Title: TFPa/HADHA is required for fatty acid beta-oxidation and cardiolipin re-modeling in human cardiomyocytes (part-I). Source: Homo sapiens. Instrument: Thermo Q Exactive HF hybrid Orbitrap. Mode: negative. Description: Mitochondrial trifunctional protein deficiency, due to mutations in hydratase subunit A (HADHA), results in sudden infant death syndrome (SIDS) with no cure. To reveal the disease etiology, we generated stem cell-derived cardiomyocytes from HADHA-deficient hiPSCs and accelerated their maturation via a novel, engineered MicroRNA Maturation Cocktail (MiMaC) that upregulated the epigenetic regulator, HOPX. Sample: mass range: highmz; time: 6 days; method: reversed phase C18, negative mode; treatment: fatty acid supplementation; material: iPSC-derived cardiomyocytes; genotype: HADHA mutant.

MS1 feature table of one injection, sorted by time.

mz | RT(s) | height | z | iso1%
1359.8243 | 391 | 1.7e4 | 1 | 73
1674.2656 | 391 | 2.2e4 | 1 | 108
1623.2394 | 391 | 1.3e5 | - | -
1694.2574 | 391 | 5.0e4 | - | -
1679.2552 | 391 | 3.4e4 | 1 | 45
1384.8751 | 391 | 2.6e4 | 1 | 49
1632.2496 | 391 | 2.5e4 | - | -
1759.2483 | 391 | 2.0e4 | 1 | 142
1705.2420 | 391 | 1.7e4 | 1 | 93
1667.2235 | 391 | 3.8e4 | 1 | 107
1579.2593 | 392 | 6.5e4 | 1 | 108
1677.2496 | 392 | 5.8e4 | 1 | 105
1695.2435 | 392 | 3.0e4 | - | -
1631.2470 | 392 | 2.7e4 | - | -
1606.2662 | 392 | 2.6e4 | 1 | 90
1563.2233 | 392 | 2.2e4 | - | -
1773.2587 | 392 | 1.8e4 | 1 | 93
1633.2576 | 392 | 1.8e4 | - | -
1654.2499 | 392 | 1.6e4 | 1 | 95
1558.2494 | 392 | 1.1e5 | 1 | 46
1591.2527 | 392 | 1.1e5 | 1 | 102
1293.1192 | 392 | 1.1e5 | 1 | 84
1361.1459 | 392 | 1.0e5 | 1 | 94
1530.2355 | 392 | 8.4e4 | 1 | 100
1598.2555 | 392 | 7.3e4 | 1 | 99
1323.8510 | 392 | 7.3e4 | 1 | 80
1296.1216 | 392 | 6.6e4 | 1 | 85
1355.8774 | 392 | 6.6e4 | - | -
1489.1856 | 392 | 6.4e4 | 1 | 89
1364.1463 | 392 | 6.2e4 | 1 | 81
1617.2684 | 392 | 5.6e4 | 1 | 114
1443.1230 | 392 | 5.4e4 | 1 | 108
1375.0953 | 392 | 5.4e4 | 1 | 112
1770.3462 | 392 | 5.0e4 | - | -
1383.8725 | 392 | 4.4e4 | - | -
1601.2182 | 392 | 4.0e4 | - | -
1566.2411 | 392 | 3.8e4 | - | -
1834.3592 | 392 | 3.7e4 | 1 | 113
1447.1378 | 392 | 3.7e4 | 1 | 111
1649.2482 | 392 | 3.6e4 | - | -
1843.4217 | 392 | 3.3e4 | 1 | 129
1416.9035 | 392 | 2.9e4 | - | -
1479.9866 | 392 | 2.9e4 | - | -
1821.3457 | 392 | 2.7e4 | - | -
1373.1507 | 392 | 2.6e4 | 1 | 60
1357.8835 | 392 | 2.4e4 | - | -
1849.3798 | 392 | 2.0e4 | - | -
1341.9630 | 392 | 2.0e4 | 1 | 100
1295.9018 | 392 | 2.0e4 | 1 | 103
1699.3625 | 392 | 2.0e4 | - | -
1322.1366 | 392 | 2.0e4 | 1 | 73
1561.2354 | 392 | 1.9e4 | - | -
1409.9874 | 392 | 1.8e4 | 1 | 119
1515.2231 | 393 | 1.3e5 | 1 | 95
1392.1751 | 393 | 1.7e4 | 1 | 88
1738.3406 | 393 | 6.8e4 | 1 | 95
1356.8800 | 393 | 5.8e4 | - | -
1539.2623 | 393 | 5.5e4 | 1 | 107
1677.8626 | 393 | 4.4e4 | 2 | 113
1319.1347 | 393 | 4.3e4 | 1 | 100
1415.8988 | 393 | 3.7e4 | - | -
1492.2192 | 393 | 3.3e4 | 1 | 47
1843.4005 | 393 | 2.8e4 | - | -
1820.3390 | 393 | 2.6e4 | - | -
1828.3376 | 393 | 2.4e4 | 1 | 117
1848.3717 | 393 | 2.3e4 | - | -
1555.2810 | 393 | 2.1e4 | - | -
1737.3493 | 393 | 1.8e4 | - | -
1709.3570 | 393 | 1.8e4 | - | -
1684.8715 | 394 | 2.7e4 | 1 | 132
1836.3641 | 394 | 2.6e4 | 1 | 65
1674.8434 | 394 | 2.4e4 | 2 | 137
1670.8538 | 394 | 1.9e4 | - | -
1624.3492 | 394 | 3.7e4 | 1 | 107
1664.3326 | 394 | 7.0e4 | 1 | 89
1664.8552 | 394 | 4.5e4 | 2 | 140
1671.8575 | 394 | 4.2e4 | 1 | 107
1706.3547 | 394 | 4.1e4 | 1 | 94
1756.3453 | 394 | 3.4e4 | - | -
1553.2747 | 394 | 3.0e4 | 1 | 97
1658.8532 | 394 | 3.0e4 | 1 | 95
1677.3689 | 394 | 3.0e4 | - | -
1706.8512 | 394 | 2.0e4 | 2 | 193
1715.8389 | 394 | 1.9e4 | 1 | 57
1842.3528 | 394 | 2.2e4 | 1 | 80
1661.8308 | 394 | 2.2e4 | - | -
1214.3015 | 394 | 2.0e4 | 1 | 82
1693.3407 | 394 | 1.8e4 | - | -
1817.3440 | 394 | 1.8e4 | - | -
1810.3874 | 394 | 1.8e4 | - | -
1994.6117 | 394 | 1.7e4 | - | -
1703.3768 | 395 | 2.3e4 | - | -
1642.8443 | 395 | 1.7e4 | 1 | 69
1666.8487 | 395 | 2.6e4 | 1 | 38
1667.3415 | 395 | 1.9e4 | 1 | 51
1651.8468 | 395 | 2.8e4 | 2 | 102
1647.8349 | 395 | 2.1e4 | 2 | 279
1653.8406 | 395 | 1.9e4 | - | -
1995.6159 | 395 | 1.8e4 | - | -
1345.1479 | 395 | 1.7e4 | 1 | 76
1401.1117 | 395 | 3.7e4 | 1 | 84
1598.3356 | 395 | 3.0e4 | 1 | 102
1660.8391 | 395 | 2.7e4 | - | -
1771.3506 | 395 | 2.5e4 | 1 | 69
1473.1558 | 395 | 2.2e4 | 1 | 112
1694.3480 | 395 | 1.8e4 | 1 | 98
1333.1504 | 395 | 1.0e5 | 1 | 84
1620.3287 | 395 | 9.7e4 | 1 | 38
1637.3131 | 395 | 9.0e4 | - | -
1570.2644 | 395 | 8.0e4 | 1 | 31
1712.3273 | 395 | 5.2e4 | 1 | 104
1513.2491 | 395 | 4.1e4 | 1 | 114
1808.3430 | 395 | 3.8e4 | - | -
1565.2368 | 395 | 3.6e4 | - | -
1690.3235 | 395 | 3.4e4 | - | -
1307.1332 | 395 | 3.3e4 | 1 | 80
1822.3557 | 395 | 3.0e4 | 1 | 70
1680.3442 | 395 | 2.8e4 | - | -
1794.3267 | 395 | 2.6e4 | - | -
1816.3406 | 395 | 2.2e4 | - | -
1784.3659 | 395 | 2.2e4 | - | -
1796.3421 | 395 | 2.1e4 | - | -
1639.3272 | 395 | 2.1e4 | 1 | 85
1802.3150 | 395 | 2.1e4 | - | -
1758.3287 | 395 | 1.7e4 | - | -
1995.1191 | 395 | 1.7e4 | 1 | 70
1642.3448 | 395 | 1.7e4 | - | -
1212.3019 | 395 | 1.7e4 | 1 | 110
1527.2587 | 396 | 2.0e4 | 1 | 101
1700.3288 | 396 | 7.9e4 | 1 | 98
1716.3273 | 396 | 6.0e4 | 1 | 100
1745.3290 | 396 | 4.5e4 | 1 | 69
1638.3086 | 396 | 4.0e4 | - | -
1703.2972 | 396 | 2.9e4 | - | -
1803.3222 | 396 | 2.2e4 | 1 | 65
1582.3031 | 396 | 1.7e4 | - | -
1760.3324 | 396 | 1.7e4 | 1 | 69
1722.3236 | 396 | 1.7e4 | - | -
1715.3453 | 396 | 5.9e4 | - | -
1729.3298 | 396 | 5.3e4 | - | -
1594.2728 | 396 | 4.9e4 | 1 | 57
1650.2554 | 396 | 4.1e4 | - | -
1809.3472 | 396 | 3.6e4 | 1 | 73
1681.3402 | 396 | 3.3e4 | 1 | 66
1795.3350 | 396 | 2.6e4 | - | -
1731.3158 | 396 | 2.6e4 | - | -
1782.3367 | 396 | 2.5e4 | 1 | 87
1811.3156 | 396 | 1.9e4 | 1 | 93
1798.3146 | 396 | 1.9e4 | - | -
1824.3459 | 396 | 1.9e4 | 1 | 107
1704.2886 | 397 | 2.3e4 | 1 | 47
1608.2944 | 397 | 5.6e4 | - | -
1730.3095 | 397 | 4.0e4 | - | -
1651.2493 | 397 | 2.9e4 | - | -
1626.2221 | 397 | 2.9e4 | 1 | 94
1665.3067 | 397 | 2.5e4 | - | -
1653.2373 | 397 | 2.4e4 | - | -
1691.3143 | 397 | 2.4e4 | - | -
1692.2939 | 397 | 2.3e4 | - | -
1639.2901 | 397 | 2.2e4 | - | -
1599.2099 | 397 | 2.0e4 | - | -
1799.3214 | 397 | 2.0e4 | 1 | 87
1747.3139 | 397 | 2.0e4 | 1 | 96
1556.2883 | 397 | 2.2e4 | 1 | 83
1693.2756 | 397 | 2.1e4 | 1 | 75
1571.2217 | 398 | 2.6e4 | 1 | 50
1436.2049 | 398 | 3.0e4 | 1 | 110
1652.2340 | 398 | 2.0e4 | - | -
1213.7652 | 400 | 1.8e4 | 1 | 72
1597.2369 | 401 | 1.7e4 | - | -
1569.1651 | 406 | 2.0e4 | - | -
1568.1584 | 406 | 2.2e4 | - | -
1587.2784 | 406 | 1.8e4 | - | -
1546.1795 | 406 | 2.6e4 | 1 | 99
1634.1257 | 407 | 2.2e4 | - | -
1635.1300 | 407 | 2.1e4 | 1 | 113
1277.1028 | 407 | 9.3e4 | 1 | 122
1205.0640 | 407 | 8.1e4 | 1 | 119
1677.2820 | 407 | 3.3e4 | 1 | 81
1606.2575 | 407 | 2.6e4 | 1 | 113
1622.2596 | 407 | 2.3e4 | 1 | 124
1658.1664 | 407 | 1.7e4 | 1 | 111
1542.2229 | 408 | 2.0e4 | 1 | 73
1583.2723 | 408 | 4.2e4 | - | -
1662.1566 | 408 | 4.0e4 | 1 | 53
1734.1522 | 408 | 2.1e4 | - | -
1676.2571 | 408 | 2.0e4 | - | -
1728.1256 | 408 | 1.8e4 | - | -
1684.1276 | 408 | 1.7e4 | 1 | 72
1652.1493 | 408 | 3.5e4 | - | -
1566.2502 | 409 | 1.4e5 | - | -
1644.1346 | 409 | 8.7e4 | - | -
1582.2557 | 409 | 3.8e4 | - | -
1425.9121 | 409 | 3.2e4 | - | -
1598.2949 | 409 | 3.2e4 | - | -
1366.8949 | 409 | 2.4e4 | 1 | 32
1655.2533 | 409 | 2.0e4 | - | -
1754.2713 | 409 | 1.7e4 | 1 | 100
1653.1487 | 409 | 3.0e4 | 1 | 44
1742.1608 | 409 | 2.6e4 | 1 | 100
1570.1513 | 409 | 1.8e4 | 1 | 98
1602.1797 | 409 | 7.0e4 | 1 | 91
1569.2731 | 409 | 5.7e4 | 1 | 99
1568.2689 | 409 | 3.2e4 | - | -
1289.8772 | 409 | 3.1e4 | 1 | 71
1609.2808 | 409 | 2.9e4 | 1 | 40
1349.9028 | 409 | 2.9e4 | 1 | 65
1706.1598 | 409 | 2.7e4 | 1 | 105
1649.2524 | 409 | 2.5e4 | - | -
1541.2106 | 409 | 2.3e4 | - | -
1580.1991 | 409 | 1.1e5 | 1 | 93
1666.1738 | 409 | 1.0e5 | 1 | 104
1642.1300 | 409 | 8.9e4 | 1 | 97
1423.9081 | 409 | 8.1e4 | 1 | 85
1672.2685 | 409 | 6.5e4 | 1 | 103
1660.1577 | 409 | 6.3e4 | 1 | 99
1427.1261 | 409 | 6.2e4 | 1 | 102
1401.1836 | 409 | 5.2e4 | - | -
1645.1368 | 409 | 5.1e4 | 1 | 60
1624.1515 | 409 | 3.1e4 | 1 | 99
1409.8894 | 409 | 3.1e4 | 1 | 97
1610.1824 | 409 | 2.5e4 | 1 | 104
1735.1560 | 409 | 2.4e4 | 1 | 66
1426.8849 | 409 | 2.2e4 | 1 | 78
1337.0688 | 409 | 2.2e4 | - | -
1683.1344 | 409 | 2.1e4 | - | -
1748.1753 | 409 | 1.9e4 | 1 | 129
1600.1423 | 409 | 1.9e4 | 1 | 109
1367.1577 | 409 | 1.7e4 | - | -
1622.2296 | 409 | 1.7e4 | 1 | 100
1751.1511 | 409 | 1.7e4 | 1 | 74
1567.2640 | 410 | 8.1e4 | - | -
1402.8674 | 410 | 6.4e4 | 1 | 37
1235.1455 | 410 | 5.1e4 | 1 | 111
1400.1792 | 410 | 4.8e4 | - | -
1604.1890 | 410 | 4.1e4 | 1 | 64
1647.2662 | 410 | 3.6e4 | 1 | 72
1340.0628 | 410 | 3.4e4 | 1 | 54
1402.1854 | 410 | 2.5e4 | 1 | 32
1650.2386 | 410 | 2.4e4 | 1 | 85
1626.1722 | 410 | 2.4e4 | 1 | 72
1378.8509 | 410 | 2.3e4 | - | -
1682.1332 | 410 | 2.1e4 | - | -
1432.1199 | 410 | 1.9e4 | - | -
1497.8568 | 410 | 1.7e4 | - | -
1646.2595 | 410 | 3.8e4 | - | -
1465.8787 | 410 | 1.4e5 | 1 | 78
1401.8646 | 410 | 1.3e5 | - | -
1405.8568 | 410 | 9.6e4 | - | -
1479.8948 | 410 | 8.5e4 | 1 | 75
1421.8816 | 410 | 5.1e4 | - | -
1452.8655 | 410 | 4.3e4 | 1 | 61
1407.8630 | 410 | 4.0e4 | - | -
1488.8652 | 410 | 2.3e4 | - | -
1406.8598 | 411 | 7.4e4 | - | -
1451.8625 | 411 | 4.8e4 | - | -
1482.8700 | 411 | 2.7e4 | 1 | 66
1422.8680 | 411 | 2.3e4 | - | -
1455.8523 | 412 | 5.6e4 | 1 | 82
1359.8489 | 412 | 4.4e4 | 1 | 86
1395.8271 | 412 | 4.2e4 | 1 | 83
1501.8793 | 412 | 3.1e4 | 1 | 81
1441.8427 | 412 | 2.8e4 | 1 | 70
1487.8616 | 412 | 2.7e4 | - | -
1431.8031 | 412 | 2.2e4 | - | -
1432.8075 | 412 | 1.7e4 | 1 | 122
1584.2914 | 415 | 1.7e4 | - | -
1235.1483 | 416 | 4.8e4 | 1 | 114
1217.7972 | 422 | 2.7e4 | 1 | 44
1271.2977 | 422 | 2.1e4 | - | -
1252.7734 | 422 | 2.1e4 | - | -
1278.8288 | 422 | 1.7e4 | - | -
1276.8166 | 423 | 5.5e4 | 1 | 72
1262.7995 | 423 | 3.9e4 | 1 | 73
1216.7942 | 423 | 3.6e4 | - | -
1298.7982 | 423 | 2.0e4 | - | -
1287.3249 | 423 | 1.9e4 | 1 | 83
1254.3074 | 423 | 1.7e4 | - | -
1309.1861 | 424 | 1.8e4 | - | -
1310.1840 | 424 | 1.6e4 | 1 | 74
1220.1472 | 424 | 1.1e5 | 1 | 75
1349.1836 | 425 | 1.1e5 | 1 | 92
1514.1919 | 425 | 5.5e4 | 1 | 99
1536.1732 | 425 | 5.9e4 | 1 | 98
1594.1322 | 425 | 1.6e4 | 1 | 108
1571.2859 | 433 | 2.9e4 | 1 | 107
1573.2974 | 433 | 3.6e4 | 1 | 75
1714.4076 | 433 | 3.0e4 | 1 | 107
1680.3073 | 433 | 2.9e4 | 1 | 58
1701.4021 | 433 | 2.0e4 | 1 | 59
1852.4022 | 434 | 1.7e4 | - | -
1700.4015 | 434 | 1.7e4 | - | -
1628.3788 | 434 | 2.2e4 | - | -
1756.3896 | 434 | 1.3e5 | 1 | 113
1664.3572 | 434 | 1.2e5 | 1 | 105
1597.3005 | 434 | 1.2e5 | 1 | 105
1266.1461 | 434 | 1.0e5 | 1 | 88
1770.4100 | 434 | 9.4e4 | 1 | 106
1838.3969 | 434 | 4.9e4 | 1 | 99
1746.3656 | 434 | 4.3e4 | 1 | 106
1742.3749 | 434 | 3.8e4 | 1 | 108
1711.3883 | 434 | 3.4e4 | - | -
1543.2965 | 434 | 3.0e4 | 1 | 112
1824.3740 | 434 | 3.0e4 | 1 | 111
1348.1499 | 434 | 2.7e4 | 1 | 99
1713.3707 | 434 | 2.6e4 | - | -
1679.2996 | 434 | 2.4e4 | - | -
1629.3819 | 434 | 2.4e4 | 1 | 52
1792.3940 | 434 | 2.4e4 | 1 | 88
1655.2691 | 434 | 2.2e4 | 1 | 107
1779.3784 | 434 | 2.2e4 | 1 | 47
1830.3619 | 434 | 2.0e4 | 1 | 112
1828.3671 | 434 | 2.0e4 | - | -
1717.3966 | 434 | 1.9e4 | 1 | 94
1722.3095 | 434 | 1.8e4 | 1 | 114
1686.3382 | 434 | 1.6e4 | 1 | 108
1710.3865 | 435 | 3.1e4 | - | -
1712.3841 | 435 | 2.9e4 | - | -
1778.3712 | 435 | 2.2e4 | - | -
1760.3804 | 435 | 2.1e4 | - | -
1277.1031 | 435 | 4.3e4 | 1 | 121
1282.0997 | 436 | 1.8e4 | - | -
1365.8989 | 446 | 2.5e4 | - | -
1366.9028 | 447 | 2.2e4 | 1 | 42
1330.2136 | 449 | 1.4e5 | 1 | 96
1294.2376 | 449 | 8.6e4 | 1 | 99
1354.2586 | 449 | 3.5e4 | 1 | 103
1268.2222 | 449 | 4.2e4 | 1 | 99
1304.1986 | 449 | 6.8e4 | 1 | 92
1306.2018 | 450 | 4.8e4 | - | -
1308.1944 | 450 | 2.2e4 | - | -
1307.1987 | 450 | 3.3e4 | - | -
1343.3176 | 450 | 1.4e5 | - | -
1319.2957 | 450 | 2.2e4 | 1 | 42
1437.3075 | 450 | 2.0e4 | 1 | 75
1341.8891 | 450 | 1.9e4 | - | -
1309.1890 | 451 | 1.8e4 | - | -
1344.3167 | 451 | 7.2e4 | 1 | 46
1436.3071 | 451 | 1.9e4 | - | -
1367.9056 | 455 | 8.5e4 | 1 | 84
1389.8868 | 455 | 3.1e4 | 1 | 84
1417.9145 | 460 | 2.3e4 | - | -
1393.9207 | 460 | 1.0e5 | 1 | 88
1395.9277 | 461 | 3.9e4 | 1 | 35
1415.9027 | 461 | 3.8e4 | 1 | 92
1217.1391 | 464 | 4.1e4 | 1 | 120
1308.1883 | 464 | 2.1e4 | 1 | 91
1249.2207 | 464 | 1.8e4 | - | -
1492.9370 | 465 | 3.2e4 | - | -
1470.9534 | 465 | 8.3e4 | - | -
1491.9333 | 465 | 3.7e4 | - | -
1493.9418 | 465 | 1.9e4 | 1 | 35
1469.9469 | 470 | 1.4e5 | - | -
1549.9424 | 470 | 3.1e4 | 1 | 96
1343.9052 | 474 | 4.4e4 | 1 | 73
1407.9382 | 474 | 2.3e4 | 1 | 102
1509.3283 | 476 | 2.5e4 | 1 | 135
1442.9203 | 476 | 7.8e4 | - | -
1434.9579 | 476 | 3.7e4 | - | -
1455.9321 | 476 | 1.6e4 | 1 | 95
1449.8607 | 477 | 2.4e4 | 1 | 79
1433.9561 | 477 | 3.9e4 | - | -
1435.9637 | 477 | 1.9e4 | - | -
1517.9508 | 478 | 4.4e4 | - | -
1518.9527 | 479 | 4.0e4 | - | -
1276.3423 | 479 | 6.5e4 | - | -
1265.3238 | 479 | 5.6e4 | - | -
1278.3410 | 479 | 5.1e4 | 1 | 82
1526.8966 | 479 | 3.8e4 | 1 | 74
1251.2983 | 479 | 2.2e4 | 1 | 115
1261.3262 | 480 | 9.5e4 | 1 | 117
1266.3219 | 480 | 3.1e4 | 1 | 43
1489.9158 | 480 | 2.2e4 | - | -
1255.2979 | 480 | 2.2e4 | - | -
1277.3404 | 480 | 6.5e4 | - | -
1275.3412 | 480 | 5.8e4 | - | -
1521.8871 | 480 | 3.4e4 | - | -
1280.3263 | 480 | 2.6e4 | 1 | 55
1395.7763 | 480 | 2.2e4 | - | -
1649.9128 | 480 | 2.0e4 | - | -
1253.2979 | 480 | 2.7e4 | 1 | 83
1525.8894 | 481 | 4.6e4 | - | -
1400.9476 | 481 | 4.3e4 | - | -
1533.8327 | 481 | 3.0e4 | 1 | 83
1439.8977 | 481 | 1.1e5 | - | -
1581.9267 | 481 | 9.3e4 | 1 | 83
1480.9057 | 481 | 8.0e4 | 1 | 79
1575.9086 | 481 | 6.0e4 | 1 | 82
1567.9054 | 481 | 4.4e4 | 1 | 91
1395.7301 | 481 | 3.5e4 | 1 | 93
1543.9515 | 481 | 3.5e4 | 1 | 98
1396.1374 | 481 | 2.9e4 | - | -
1497.8653 | 481 | 2.9e4 | - | -
1663.9376 | 481 | 2.7e4 | - | -
1457.9081 | 481 | 2.6e4 | 1 | 64
1603.9088 | 481 | 2.4e4 | - | -
1396.7748 | 481 | 2.1e4 | - | -
1650.9158 | 481 | 1.9e4 | - | -
1458.2014 | 481 | 1.7e4 | - | -
1485.9050 | 481 | 7.7e4 | 1 | 81
